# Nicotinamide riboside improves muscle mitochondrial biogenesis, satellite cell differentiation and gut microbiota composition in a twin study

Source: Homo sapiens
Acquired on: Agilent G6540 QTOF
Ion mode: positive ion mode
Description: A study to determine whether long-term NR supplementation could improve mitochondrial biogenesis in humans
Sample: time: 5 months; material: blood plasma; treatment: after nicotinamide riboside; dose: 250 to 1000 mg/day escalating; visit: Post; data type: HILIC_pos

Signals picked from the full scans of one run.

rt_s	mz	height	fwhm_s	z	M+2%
38	166.159	9.2e3	3	-	-
38	144.175	5.1e3	2	-	-
38	184.206	3.2e3	3	-	-
39	181.072	1.2e4	3	1	-
39	228.232	8.8e3	3	-	-
39	874.667	4.1e3	2	-	-
39	876.681	3.8e3	2	1	-
39	844.621	3.5e3	2	-	-
39	169.097	3.2e3	4	-	-
39	878.695	3.2e3	2	-	-
39	872.650	3.0e3	2	-	-
39	356.279	2.6e3	2	-	-
40	792.590	2.3e5	2	1	-
40	818.606	8.1e4	2	1	-
40	822.634	3.6e4	4	1	-
40	791.578	3.3e4	2	-	-
40	856.583	2.3e4	2	1	-
40	854.569	2.2e4	2	1	-
40	858.598	1.7e4	2	1	-
40	860.614	1.1e4	2	1	-
40	862.629	1.1e4	2	1	-
40	817.593	1.0e4	2	-	-
40	848.650	9.8e3	2	1	-
40	850.666	8.6e3	2	1	-
40	810.600	1.6e6	2	1	26
40	834.601	6.0e5	2	1	-
40	794.606	3.7e5	2	1	-
40	766.575	3.0e5	2	1	-
40	832.585	2.4e5	2	1	-
40	768.589	2.3e5	2	1	-
40	830.568	5.2e4	2	1	-
40	130.159	4.9e4	2	-	-
40	1576.164	2.0e4	2	1	74
40	765.561	1.2e4	4	-	-
41	782.569	3.6e6	4	1	-
41	806.570	1.6e6	2	1	-
41	808.584	1.5e6	2	1	-
41	1564.130	1.4e5	2	1	-
41	1593.165	1.1e5	2	1	53
41	804.553	6.4e4	2	1	-
